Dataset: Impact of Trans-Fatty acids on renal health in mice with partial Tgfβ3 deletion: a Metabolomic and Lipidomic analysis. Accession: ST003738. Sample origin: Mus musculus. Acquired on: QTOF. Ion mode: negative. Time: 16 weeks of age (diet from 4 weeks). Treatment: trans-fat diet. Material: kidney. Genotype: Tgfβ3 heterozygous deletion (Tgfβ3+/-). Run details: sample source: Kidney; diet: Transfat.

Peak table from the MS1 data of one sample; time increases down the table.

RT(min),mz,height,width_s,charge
21.31,1250.179,1.4e3,150,-
21.31,1258.210,1.2e3,134,-
21.31,372.899,1.0e3,23,-
21.31,888.118,9.5e2,23,-
21.33,188.933,1.2e3,41,-
21.33,96.939,1.2e3,79,-
21.33,257.922,1.1e3,7,-
21.33,128.997,1.0e3,14,-
21.34,350.860,1.1e3,33,-
21.36,324.886,1.5e3,11,-
21.36,1259.212,1.3e3,145,-
21.38,336.877,1.2e3,8,-
21.38,185.925,1.1e3,40,-
21.38,176.909,9.8e2,130,-
21.39,768.710,1.1e3,19,-
21.41,175.962,1.6e3,78,-
21.41,143.939,1.2e3,24,-
21.41,215.866,1.0e3,53,-
21.41,404.977,9.8e2,15,-
21.41,224.965,9.5e2,9,-
21.43,178.951,1.2e3,38,-
21.44,116.986,1.3e3,34,-
21.44,428.977,9.4e2,17,-
21.46,291.885,1.2e3,47,-
21.48,398.884,1.2e3,81,-
21.48,362.942,1.0e3,34,-
21.48,250.982,1.0e3,6,-
21.49,148.954,1.2e3,11,-
21.51,421.846,9.9e2,9,-
21.53,336.870,1.3e3,14,-
21.53,97.946,1.1e3,21,-
21.53,173.909,1.1e3,14,-
21.53,444.017,9.5e2,27,-
21.54,236.950,1.4e3,27,-
21.56,1249.182,1.4e3,148,-
21.56,196.920,1.0e3,10,-
21.56,339.874,1.0e3,19,-
21.58,1263.185,1.0e3,100,-
21.59,180.914,1.9e3,120,-
21.59,324.888,1.6e3,97,-
21.61,148.949,1.0e3,7,-
21.63,191.931,1.3e3,84,-
21.63,255.941,1.1e3,16,-
21.63,576.973,9.8e2,19,-
21.64,295.991,1.5e3,55,-
21.64,136.894,1.1e3,13,-
21.64,157.931,1.1e3,96,-
21.64,468.831,1.0e3,56,-
21.64,926.535,1.0e3,6,-
21.64,912.556,1.0e3,5,-
21.66,916.505,1.3e3,8,1
21.66,308.860,1.3e3,596,-
21.66,178.992,1.1e3,30,-
21.66,270.976,9.8e2,6,-
21.69,324.884,1.7e3,12,-
21.69,342.850,1.1e3,25,-
21.71,1251.179,1.1e3,133,-
21.73,217.951,1.0e3,11,-
21.74,207.921,1.1e3,44,-
21.74,97.946,1.0e3,18,-
21.74,191.001,9.5e2,8,-
21.76,1248.185,1.3e3,154,-
21.76,121.030,1.2e3,81,-
21.76,289.936,1.1e3,68,-
21.76,166.923,1.0e3,50,-
21.76,310.860,9.5e2,19,-
21.78,93.035,2.4e3,126,-
21.79,421.841,1.5e3,127,-
21.79,236.951,1.5e3,20,-
21.79,204.956,1.3e3,4,-
21.81,350.859,1.3e3,10,-
21.83,303.861,1.1e3,6,-
21.83,196.921,1.0e3,66,-
21.83,248.884,9.7e2,5,-
21.83,104.996,9.5e2,6,-
21.84,188.947,1.4e3,62,-
21.84,178.953,1.0e3,17,-
21.86,452.922,9.8e2,20,-
21.89,129.867,1.7e3,196,-
21.89,1275.205,1.1e3,93,-
21.89,144.923,1.0e3,33,-
21.91,172.867,1.6e3,287,-
21.91,219.950,1.3e3,16,-
21.91,239.905,1.0e3,13,-
21.91,344.862,9.6e2,38,-
21.93,336.868,1.2e3,14,-
21.93,1052.639,1.2e3,7,-
21.93,398.883,1.1e3,33,-
21.93,744.049,1.1e3,49,-
21.94,1273.208,1.5e3,161,-
21.94,330.896,1.4e3,89,-
21.94,350.862,1.1e3,30,-
21.94,191.000,1.0e3,14,-
21.96,1262.189,1.2e3,113,-
21.96,148.950,1.2e3,23,-
21.96,445.833,9.7e2,15,-
21.99,1261.206,1.1e3,33,-
21.99,248.883,1.0e3,10,-
22.01,262.859,3.6e3,707,-
22.03,676.967,1.0e3,64,-
